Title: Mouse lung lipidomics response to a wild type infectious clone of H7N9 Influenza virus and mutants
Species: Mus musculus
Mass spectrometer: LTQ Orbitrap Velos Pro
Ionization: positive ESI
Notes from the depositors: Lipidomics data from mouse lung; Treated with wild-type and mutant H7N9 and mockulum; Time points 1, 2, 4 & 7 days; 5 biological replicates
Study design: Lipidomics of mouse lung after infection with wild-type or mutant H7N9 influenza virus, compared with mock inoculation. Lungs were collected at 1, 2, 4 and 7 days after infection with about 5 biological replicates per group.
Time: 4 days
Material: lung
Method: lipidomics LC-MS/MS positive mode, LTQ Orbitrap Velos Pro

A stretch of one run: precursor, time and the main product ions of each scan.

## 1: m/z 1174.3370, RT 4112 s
mass_to_charge = { 355.237, 428.984, 749.850, 922.955, 943.775, 1010.591, 1028.054, 1052.969, 1125.396, 1157.018 };
ab = { 244, 338, 278, 276, 411, 229, 449, 247, 999, 368 };

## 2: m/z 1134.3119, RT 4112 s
mass_to_charge = { 149.045, 221.084, 223.080, 225.043, 281.050, 299.061, 301.058, 357.067, 360.028, 361.026 };
ab = { 999, 828, 479, 725, 491, 478, 550, 891, 476, 733 };

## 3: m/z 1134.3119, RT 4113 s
mass_to_charge = { 355.066, 356.120, 357.036, 358.058, 359.143, 429.039, 430.120, 431.094, 432.102, 433.094 };
ab = { 596, 550, 664, 511, 361, 406, 537, 999, 594, 606 };

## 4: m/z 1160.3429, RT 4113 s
mass_to_charge = { 431.172, 874.185, 879.963, 974.098, 1009.032, 1033.040, 1047.213, 1096.373, 1097.240, 1142.224 };
ab = { 448, 377, 509, 383, 431, 396, 383, 534, 396, 999 };

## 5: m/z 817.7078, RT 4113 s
mass_to_charge = { 184.001, 184.963, 185.931, 798.759, 799.759 };
ab = { 999, 148, 36, 87, 177 };

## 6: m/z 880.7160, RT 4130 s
mass_to_charge = { 523.585, 597.578, 598.560, 599.579, 600.575, 768.701, 781.756, 782.737, 861.794, 862.791 };
ab = { 103, 765, 564, 999, 858, 111, 101, 141, 402, 648 };

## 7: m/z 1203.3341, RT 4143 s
mass_to_charge = { 149.045, 221.084, 225.043, 239.095, 281.051, 285.010, 299.062, 341.018, 355.069, 359.028 };
ab = { 931, 999, 781, 439, 770, 408, 840, 549, 846, 710 };

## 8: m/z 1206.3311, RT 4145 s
mass_to_charge = { 281.049, 283.076, 341.082, 355.117, 356.164, 357.084, 429.194, 430.153, 431.226, 505.199 };
ab = { 887, 465, 518, 782, 532, 644, 757, 999, 966, 900 };

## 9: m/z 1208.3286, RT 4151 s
mass_to_charge = { 355.163, 357.105, 358.052, 430.153, 431.077, 432.164, 433.189, 505.218, 506.222, 507.228 };
ab = { 422, 858, 429, 441, 999, 601, 432, 582, 446, 432 };

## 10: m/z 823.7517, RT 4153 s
mass_to_charge = { 523.507, 524.538, 525.570, 549.537, 550.554, 551.565, 552.562, 577.588, 578.570, 806.801 };
ab = { 441, 511, 455, 857, 999, 744, 590, 697, 704, 426 };

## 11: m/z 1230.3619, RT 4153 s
mass_to_charge = { 429.413, 503.190, 971.151, 1066.924, 1108.419, 1155.659, 1167.105, 1198.155, 1212.160, 1213.006 };
ab = { 246, 485, 185, 215, 212, 201, 383, 254, 999, 399 };

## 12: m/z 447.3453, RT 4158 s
mass_to_charge = { 85.107, 99.074, 141.071, 149.026, 289.101, 307.183, 431.089 };
ab = { 152, 147, 712, 37, 999, 286, 36 };

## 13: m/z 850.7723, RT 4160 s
mass_to_charge = { 549.529, 550.544, 551.534, 552.549, 576.547, 577.531, 578.557, 579.570, 597.519, 833.816 };
ab = { 381, 504, 434, 393, 496, 612, 458, 396, 343, 999 };

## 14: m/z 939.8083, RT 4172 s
mass_to_charge = { 433.454, 523.402, 602.688, 611.626, 635.559, 659.523, 851.911, 879.844, 922.055, 922.882 };
ab = { 241, 245, 401, 239, 324, 380, 256, 380, 999, 961 };

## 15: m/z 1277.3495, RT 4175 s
mass_to_charge = { 281.016, 340.993, 355.079, 356.104, 429.051, 430.127, 431.159, 503.103, 504.177, 505.204 };
ab = { 451, 261, 999, 422, 920, 387, 278, 473, 328, 250 };

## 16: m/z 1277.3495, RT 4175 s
mass_to_charge = { 281.030, 341.093, 341.992, 355.068, 356.039, 429.085, 430.141, 503.117, 504.122, 1244.122 };
ab = { 536, 384, 150, 941, 531, 999, 524, 527, 336, 176 };

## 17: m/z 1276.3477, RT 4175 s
mass_to_charge = { 281.043, 324.994, 341.019, 355.100, 415.070, 429.113, 503.104, 577.144, 1243.344, 1259.277 };
ab = { 333, 116, 347, 999, 97, 787, 544, 88, 73, 75 };

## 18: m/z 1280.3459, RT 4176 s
mass_to_charge = { 281.048, 341.102, 355.108, 356.148, 357.151, 429.127, 430.122, 431.091, 503.101, 505.196 };
ab = { 571, 490, 999, 596, 739, 832, 535, 755, 376, 559 };

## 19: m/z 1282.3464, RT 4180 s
mass_to_charge = { 281.045, 356.026, 357.058, 358.082, 429.128, 430.148, 431.138, 432.096, 433.138, 505.119 };
ab = { 400, 691, 999, 495, 384, 671, 989, 620, 428, 473 };

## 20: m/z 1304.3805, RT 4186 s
mass_to_charge = { 429.153, 501.284, 517.116, 852.038, 1163.172, 1230.127, 1259.575, 1268.487, 1274.044, 1286.225 };
ab = { 369, 195, 229, 233, 369, 275, 501, 196, 230, 999 };

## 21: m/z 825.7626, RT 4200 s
mass_to_charge = { 524.520, 525.526, 526.548, 550.559, 551.560, 552.567, 553.545, 554.555, 579.568, 580.561 };
ab = { 244, 424, 280, 543, 988, 999, 299, 243, 503, 480 };

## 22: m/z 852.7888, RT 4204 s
mass_to_charge = { 551.539, 552.528, 553.519, 577.561, 578.553, 579.535, 580.555, 581.545, 597.496, 835.805 };
ab = { 637, 851, 554, 610, 999, 836, 552, 387, 339, 450 };

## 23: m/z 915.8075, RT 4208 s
mass_to_charge = { 578.595, 600.622, 601.489, 602.560, 616.596, 617.564, 618.591, 897.862, 898.819, 915.814 };
ab = { 118, 181, 150, 117, 147, 183, 269, 210, 999, 534 };

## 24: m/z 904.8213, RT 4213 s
mass_to_charge = { 602.611, 603.592, 604.531, 605.530, 606.566, 607.586, 623.585, 886.738, 887.826, 904.831 };
ab = { 331, 623, 997, 806, 418, 214, 403, 186, 999, 799 };

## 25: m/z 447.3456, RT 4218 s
mass_to_charge = { 99.087, 141.066, 149.009, 289.057, 307.169, 431.104 };
ab = { 139, 685, 44, 999, 280, 71 };

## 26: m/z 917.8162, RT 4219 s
mass_to_charge = { 601.665, 602.600, 603.624, 604.655, 617.568, 618.593, 619.573, 620.593, 882.896, 900.843 };
ab = { 132, 309, 108, 200, 492, 999, 160, 304, 362, 599 };

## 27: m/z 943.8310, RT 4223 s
mass_to_charge = { 601.598, 602.653, 659.717, 660.978, 687.634, 865.820, 884.913, 908.785, 926.041, 926.968 };
ab = { 240, 174, 260, 245, 249, 195, 236, 180, 999, 355 };

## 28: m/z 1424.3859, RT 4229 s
mass_to_charge = { 341.183, 355.062, 415.171, 429.072, 429.851, 503.137, 1364.682 };
ab = { 198, 57, 49, 999, 144, 132, 189 };

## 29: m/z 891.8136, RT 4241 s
mass_to_charge = { 590.581, 591.618, 592.596, 593.618, 594.636, 603.597, 604.584, 605.604, 617.595, 874.878 };
ab = { 437, 745, 774, 399, 272, 411, 484, 321, 241, 999 };

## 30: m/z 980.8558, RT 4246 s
mass_to_charge = { 603.660, 605.675, 630.673, 653.672, 680.657, 681.673, 682.790, 946.039, 963.244, 963.949 };
ab = { 47, 52, 55, 57, 118, 142, 51, 46, 97, 999 };

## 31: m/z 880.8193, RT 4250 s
mass_to_charge = { 578.571, 579.579, 580.589, 581.564, 599.576, 605.573, 606.597, 607.597, 625.586, 863.916 };
ab = { 337, 747, 999, 615, 283, 401, 548, 388, 155, 289 };

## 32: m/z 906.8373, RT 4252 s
mass_to_charge = { 603.687, 604.595, 605.565, 606.563, 607.595, 625.568, 649.542, 888.899, 889.916, 906.829 };
ab = { 109, 355, 833, 999, 705, 343, 117, 124, 411, 912 };

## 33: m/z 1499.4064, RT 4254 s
mass_to_charge = { 324.753, 340.975, 342.040, 355.216, 357.308, 369.174, 370.100, 429.186, 430.121, 502.972 };
ab = { 252, 266, 168, 308, 116, 131, 181, 999, 347, 223 };

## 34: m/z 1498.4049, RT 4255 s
mass_to_charge = { 324.941, 341.059, 355.067, 359.008, 368.712, 429.109, 430.457, 503.141, 1110.324, 1464.288 };
ab = { 144, 523, 781, 95, 143, 999, 78, 470, 129, 177 };

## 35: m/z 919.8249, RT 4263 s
mass_to_charge = { 603.655, 604.620, 618.682, 619.543, 620.642, 622.677, 663.591, 884.933, 901.806, 902.865 };
ab = { 173, 453, 388, 208, 999, 129, 237, 745, 247, 773 };

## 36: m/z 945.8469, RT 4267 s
mass_to_charge = { 603.644, 617.650, 618.696, 647.662, 648.677, 689.710, 886.726, 900.946, 927.869, 928.871 };
ab = { 727, 677, 931, 379, 509, 999, 380, 500, 574, 868 };

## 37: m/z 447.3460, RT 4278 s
mass_to_charge = { 85.107, 99.085, 141.015, 148.942, 289.095, 307.144, 431.140 };
ab = { 166, 154, 717, 51, 999, 319, 24 };

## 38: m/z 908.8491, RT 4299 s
mass_to_charge = { 604.613, 605.608, 606.625, 607.625, 608.617, 609.594, 625.550, 627.571, 891.875, 908.851 };
ab = { 151, 457, 761, 999, 934, 633, 282, 414, 306, 84 };

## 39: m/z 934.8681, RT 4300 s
mass_to_charge = { 604.607, 605.627, 606.683, 607.678, 632.637, 633.724, 634.637, 635.619, 916.994, 917.939 };
ab = { 243, 514, 626, 445, 403, 821, 976, 770, 387, 999 };

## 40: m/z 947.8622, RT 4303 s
mass_to_charge = { 602.649, 604.665, 606.701, 618.615, 620.752, 647.867, 648.747, 912.947, 929.950, 930.893 };
ab = { 298, 298, 714, 272, 500, 306, 317, 445, 999, 453 };

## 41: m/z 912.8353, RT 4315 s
mass_to_charge = { 563.616, 566.616, 613.644, 626.534, 627.546, 628.563, 629.564, 639.664, 653.553, 895.794 };
ab = { 316, 44, 123, 79, 142, 94, 85, 50, 51, 999 };

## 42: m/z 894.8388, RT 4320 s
mass_to_charge = { 578.582, 579.583, 592.635, 593.619, 594.635, 595.612, 606.625, 607.617, 620.636, 621.623 };
ab = { 542, 594, 738, 999, 747, 721, 539, 595, 650, 819 };

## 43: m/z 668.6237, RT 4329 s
mass_to_charge = { 283.299, 369.285, 370.350, 371.335, 605.693, 623.564, 633.606, 650.690, 651.665, 668.617 };
ab = { 48, 415, 999, 598, 64, 60, 42, 139, 180, 223 };

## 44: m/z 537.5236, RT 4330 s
mass_to_charge = { 141.137, 155.135, 225.235, 263.311, 281.189, 282.057, 297.264, 504.207, 520.059, 521.179 };
ab = { 82, 78, 120, 106, 427, 115, 106, 253, 999, 108 };

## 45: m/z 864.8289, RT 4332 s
mass_to_charge = { 537.587, 551.598, 563.529, 564.583, 565.604, 577.625, 590.657, 591.563, 847.048, 847.876 };
ab = { 383, 186, 999, 522, 830, 560, 313, 772, 339, 642 };

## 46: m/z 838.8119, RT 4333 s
mass_to_charge = { 537.486, 538.579, 539.597, 551.609, 564.588, 565.648, 779.706, 791.608, 820.890, 821.865 };
ab = { 410, 304, 262, 258, 388, 999, 758, 204, 249, 633 };

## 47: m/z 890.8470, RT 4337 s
mass_to_charge = { 563.557, 589.603, 591.569, 603.550, 605.611, 606.598, 607.577, 608.612, 617.584, 873.827 };
ab = { 451, 404, 950, 344, 541, 999, 405, 667, 564, 587 };

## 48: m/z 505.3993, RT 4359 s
mass_to_charge = { 281.081, 283.075, 445.346, 447.471, 460.306, 463.391, 486.392, 487.460, 488.543, 497.116 };
ab = { 81, 200, 170, 95, 153, 75, 82, 999, 292, 120 };

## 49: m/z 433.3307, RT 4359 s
mass_to_charge = { 85.090, 127.058, 141.021, 275.125, 289.092, 293.121, 307.128, 320.864, 322.889, 415.421 };
ab = { 309, 593, 645, 824, 999, 267, 260, 279, 250, 169 };

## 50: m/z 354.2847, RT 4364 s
mass_to_charge = { 103.079, 175.083, 337.256 };
ab = { 999, 704, 279 };

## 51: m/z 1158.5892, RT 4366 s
mass_to_charge = { 369.310, 370.309, 575.517, 577.527, 601.629, 603.549, 756.218, 857.867, 903.778, 1141.285 };
ab = { 999, 486, 188, 243, 108, 131, 87, 140, 116, 81 };

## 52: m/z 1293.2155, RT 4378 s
mass_to_charge = { 1039.972, 1041.992, 1042.920, 1146.247, 1220.399, 1232.628, 1234.241, 1249.503, 1276.447, 1277.501 };
ab = { 231, 370, 305, 170, 147, 136, 168, 164, 999, 404 };

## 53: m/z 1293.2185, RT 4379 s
mass_to_charge = { 1039.991, 1041.834, 1115.958, 1138.566, 1178.571, 1229.962, 1233.461, 1257.557, 1275.308, 1276.509 };
ab = { 142, 203, 91, 100, 129, 130, 159, 159, 999, 141 };

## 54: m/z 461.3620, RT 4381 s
mass_to_charge = { 85.115, 99.099, 141.067, 148.961, 155.048, 289.085, 303.090, 307.132, 321.141, 443.338 };
ab = { 251, 264, 681, 91, 578, 999, 823, 394, 312, 190 };

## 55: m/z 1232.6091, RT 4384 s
mass_to_charge = { 355.091, 369.379, 370.406, 815.104, 980.643, 981.567, 1105.267, 1189.012, 1215.347, 1216.384 };
ab = { 126, 999, 378, 109, 124, 121, 121, 193, 596, 377 };

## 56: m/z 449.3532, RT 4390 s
mass_to_charge = { 85.112, 99.065, 141.005, 142.076, 289.070, 290.145, 291.118, 308.169, 309.132, 431.381 };
ab = { 228, 204, 637, 583, 405, 975, 999, 250, 242, 495 };

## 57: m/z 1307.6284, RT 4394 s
mass_to_charge = { 369.358, 370.416, 431.096, 905.288, 1245.738, 1247.801, 1248.585, 1250.438, 1290.438, 1291.351 };
ab = { 999, 345, 119, 98, 70, 83, 161, 117, 710, 277 };

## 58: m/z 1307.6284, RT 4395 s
mass_to_charge = { 369.387, 370.414, 429.154, 1219.298, 1233.365, 1245.423, 1247.260, 1271.704, 1289.414, 1290.388 };
ab = { 999, 255, 97, 99, 63, 78, 137, 110, 409, 237 };

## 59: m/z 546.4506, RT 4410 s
mass_to_charge = { 307.357, 416.332, 447.377, 486.310, 501.393, 511.415, 527.573, 528.519, 529.499 };
ab = { 21, 20, 999, 26, 47, 29, 24, 201, 369 };

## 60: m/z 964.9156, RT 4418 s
mass_to_charge = { 577.609, 578.526, 579.568, 663.656, 664.680, 665.677, 690.688, 691.719, 946.894, 948.000 };
ab = { 382, 835, 843, 432, 659, 868, 724, 999, 227, 410 };

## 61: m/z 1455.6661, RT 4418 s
mass_to_charge = { 627.809, 779.823, 973.812, 1100.270, 1138.957, 1255.992, 1383.502, 1409.603, 1437.565, 1439.686 };
ab = { 269, 182, 156, 220, 153, 226, 111, 212, 999, 181 };

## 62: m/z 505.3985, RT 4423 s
mass_to_charge = { 406.340, 445.430, 446.539, 447.423, 460.415, 469.436, 486.791, 487.512, 488.432, 496.860 };
ab = { 69, 78, 76, 83, 119, 108, 108, 999, 303, 155 };

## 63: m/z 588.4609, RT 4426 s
mass_to_charge = { 142.101, 453.348, 471.317, 525.387, 528.461, 530.435, 552.514, 569.567, 570.627, 571.578 };
ab = { 567, 78, 86, 127, 129, 114, 118, 131, 999, 510 };

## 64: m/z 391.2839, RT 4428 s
mass_to_charge = { 113.103, 149.013, 166.998, 233.137, 260.985, 279.132, 279.838, 333.280, 373.312, 374.277 };
ab = { 356, 996, 230, 22, 257, 999, 52, 23, 122, 22 };

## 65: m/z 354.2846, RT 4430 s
mass_to_charge = { 103.083, 175.069, 336.398, 337.257 };
ab = { 999, 622, 73, 298 };

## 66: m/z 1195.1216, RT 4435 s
mass_to_charge = { 273.204, 463.540, 613.643, 885.938, 891.875, 954.099, 1022.103, 1176.375, 1177.293, 1178.184 };
ab = { 55, 47, 93, 54, 49, 57, 74, 111, 189, 999 };

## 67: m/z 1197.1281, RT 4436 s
mass_to_charge = { 478.236, 655.731, 683.745, 919.926, 1023.982, 1098.270, 1178.391, 1179.270, 1180.191, 1181.041 };
ab = { 55, 48, 50, 49, 57, 48, 131, 554, 999, 78 };

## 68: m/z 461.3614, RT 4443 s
mass_to_charge = { 99.109, 113.139, 141.029, 148.974, 155.079, 289.145, 303.071, 307.182, 321.274, 443.299 };
ab = { 371, 78, 746, 78, 599, 999, 817, 374, 328, 245 };

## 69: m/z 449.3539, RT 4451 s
mass_to_charge = { 85.085, 141.026, 142.043, 143.067, 289.082, 290.124, 291.111, 308.119, 309.221, 431.342 };
ab = { 249, 673, 570, 140, 380, 999, 892, 193, 249, 679 };

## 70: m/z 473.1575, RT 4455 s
mass_to_charge = { 100.112, 103.075, 116.968, 134.979, 195.036, 237.083, 361.156, 417.220 };
ab = { 27, 62, 191, 32, 999, 410, 52, 78 };

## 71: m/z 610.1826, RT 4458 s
mass_to_charge = { 100.112, 149.045, 221.084, 239.094, 281.051, 285.009, 299.062, 355.070, 400.984, 415.036 };
ab = { 78, 192, 318, 138, 203, 409, 232, 999, 139, 96 };

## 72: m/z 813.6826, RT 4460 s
mass_to_charge = { 184.028, 628.687, 753.674, 755.898, 777.594, 778.641, 795.038, 795.842, 796.729 };
ab = { 999, 118, 54, 23, 34, 40, 61, 479, 62 };

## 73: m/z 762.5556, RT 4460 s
mass_to_charge = { 100.112, 125.000, 184.073, 185.077, 439.204, 495.265, 551.327 };
ab = { 697, 54, 999, 29, 35, 175, 87 };

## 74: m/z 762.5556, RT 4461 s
mass_to_charge = { 183.996, 577.626, 607.493, 663.457, 664.552, 702.802, 727.890, 743.921, 744.742, 745.773 };
ab = { 308, 32, 65, 999, 21, 22, 42, 45, 168, 134 };

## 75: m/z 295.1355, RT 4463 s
mass_to_charge = { 123.058, 137.107, 149.087, 207.038, 221.072, 235.119, 237.035, 253.188, 259.149, 277.141 };
ab = { 66, 64, 98, 59, 52, 116, 335, 62, 143, 999 };

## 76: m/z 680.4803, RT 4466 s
mass_to_charge = { 606.535, 608.466, 617.668, 620.536, 623.672, 624.458, 644.677, 645.537, 662.515, 663.463 };
ab = { 53, 48, 53, 55, 82, 218, 52, 79, 999, 269 };

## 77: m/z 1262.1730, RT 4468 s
mass_to_charge = { 347.336, 409.474, 477.500, 817.954, 954.092, 1090.177, 1228.426, 1244.395, 1246.094, 1247.026 };
ab = { 44, 47, 46, 62, 47, 41, 46, 56, 999, 76 };

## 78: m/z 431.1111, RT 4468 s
mass_to_charge = { 98.984, 100.112, 149.045, 208.953, 210.950, 318.921, 320.919, 343.015, 361.027 };
ab = { 999, 29, 20, 374, 189, 33, 78, 55, 75 };

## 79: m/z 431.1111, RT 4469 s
mass_to_charge = { 208.941, 210.931, 237.043, 318.921, 320.892, 321.756, 342.998, 371.217, 412.357, 413.270 };
ab = { 117, 63, 804, 457, 999, 70, 216, 68, 66, 258 };

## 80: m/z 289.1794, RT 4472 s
mass_to_charge = { 106.067, 107.123, 204.998, 229.024, 229.982, 231.156, 243.247, 245.287, 271.289, 272.194 };
ab = { 794, 328, 171, 609, 182, 119, 210, 109, 999, 383 };

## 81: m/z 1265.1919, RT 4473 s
mass_to_charge = { 396.440, 682.489, 850.950, 887.991, 920.124, 944.826, 1092.267, 1205.501, 1247.450, 1248.330 };
ab = { 69, 69, 61, 59, 87, 75, 99, 61, 124, 999 };

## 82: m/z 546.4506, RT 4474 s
mass_to_charge = { 447.323, 486.446, 488.408, 511.480, 527.732, 528.526, 529.382, 537.665 };
ab = { 999, 47, 40, 35, 23, 192, 306, 21 };

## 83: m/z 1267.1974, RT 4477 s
mass_to_charge = { 348.025, 776.456, 1176.819, 1204.438, 1205.440, 1207.149, 1217.319, 1232.492, 1249.238, 1250.306 };
ab = { 77, 84, 70, 68, 79, 150, 70, 69, 649, 999 };

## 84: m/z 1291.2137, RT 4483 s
mass_to_charge = { 769.734, 935.957, 994.111, 1146.224, 1232.361, 1246.335, 1262.274, 1274.343, 1275.368, 1276.215 };
ab = { 72, 63, 65, 63, 141, 140, 75, 999, 133, 64 };

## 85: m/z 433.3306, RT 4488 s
mass_to_charge = { 85.102, 99.081, 127.045, 141.049, 275.087, 289.085, 293.120, 307.128, 320.866, 322.884 };
ab = { 311, 173, 569, 614, 999, 996, 300, 285, 342, 259 };

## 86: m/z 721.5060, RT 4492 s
mass_to_charge = { 100.112, 184.073, 185.077, 252.765, 289.096, 351.690, 493.302, 605.390, 671.784, 695.784 };
ab = { 125, 999, 200, 35, 36, 44, 44, 49, 40, 36 };

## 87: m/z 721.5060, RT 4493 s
mass_to_charge = { 184.064, 604.255, 647.543, 661.584, 663.709, 676.835, 685.663, 703.019, 703.703, 704.664 };
ab = { 127, 111, 86, 521, 101, 108, 136, 265, 999, 224 };

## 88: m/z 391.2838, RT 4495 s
mass_to_charge = { 113.081, 148.977, 166.952, 260.993, 279.106, 373.267, 391.283 };
ab = { 364, 949, 194, 179, 999, 130, 40 };

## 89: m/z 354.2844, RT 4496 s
mass_to_charge = { 103.048, 175.027, 336.380, 337.234 };
ab = { 999, 725, 78, 316 };

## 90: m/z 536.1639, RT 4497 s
mass_to_charge = { 100.112, 149.045, 221.084, 281.051, 299.062, 344.976, 359.028, 415.036, 417.857, 476.870 };
ab = { 149, 505, 128, 808, 999, 169, 150, 571, 157, 286 };

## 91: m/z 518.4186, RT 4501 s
mass_to_charge = { 420.305, 445.362, 459.213, 461.381, 474.294, 483.470, 484.247, 500.568, 501.438, 502.399 };
ab = { 66, 71, 143, 103, 96, 87, 62, 99, 999, 269 };

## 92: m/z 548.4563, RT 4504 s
mass_to_charge = { 306.160, 418.276, 448.402, 449.409, 475.441, 488.424, 512.591, 513.449, 530.367, 531.356 };
ab = { 81, 92, 122, 352, 159, 146, 80, 94, 999, 400 };

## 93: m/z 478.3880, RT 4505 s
mass_to_charge = { 418.310, 420.346, 433.291, 442.496, 443.340, 460.386, 461.263 };
ab = { 21, 28, 999, 21, 30, 250, 107 };

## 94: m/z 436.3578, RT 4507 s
mass_to_charge = { 100.070, 322.888, 325.024, 376.319, 378.248, 391.275, 401.224, 417.464, 418.336, 419.267 };
ab = { 860, 48, 46, 51, 35, 999, 34, 58, 289, 114 };

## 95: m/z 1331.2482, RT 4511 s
mass_to_charge = { 407.496, 531.653, 573.520, 614.716, 756.864, 986.792, 1023.261, 1233.286, 1315.227, 1315.906 };
ab = { 35, 35, 35, 37, 37, 35, 37, 44, 999, 41 };

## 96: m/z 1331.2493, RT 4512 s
mass_to_charge = { 393.390, 421.497, 489.482, 645.598, 707.786, 789.961, 817.817, 849.941, 1022.047, 1314.296 };
ab = { 48, 60, 49, 48, 61, 52, 70, 46, 49, 999 };

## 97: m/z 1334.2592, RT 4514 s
mass_to_charge = { 343.397, 382.451, 407.355, 408.429, 1096.439, 1274.349, 1298.247, 1315.610, 1316.572, 1317.424 };
ab = { 49, 60, 59, 60, 58, 59, 92, 70, 306, 999 };

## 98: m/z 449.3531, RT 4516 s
mass_to_charge = { 85.090, 99.087, 141.034, 142.049, 289.098, 290.114, 291.119, 308.143, 309.146, 431.374 };
ab = { 207, 238, 687, 583, 383, 999, 940, 278, 299, 570 };

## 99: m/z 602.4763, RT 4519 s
mass_to_charge = { 142.081, 156.089, 503.040, 539.394, 542.427, 544.509, 567.483, 583.649, 584.544, 585.488 };
ab = { 119, 343, 115, 187, 216, 170, 179, 159, 999, 433 };

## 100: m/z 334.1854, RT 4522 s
mass_to_charge = { 97.079, 109.062, 113.129, 115.033, 149.169, 169.060, 171.055, 274.192, 316.259, 317.214 };
ab = { 410, 319, 408, 282, 314, 271, 432, 277, 874, 999 };
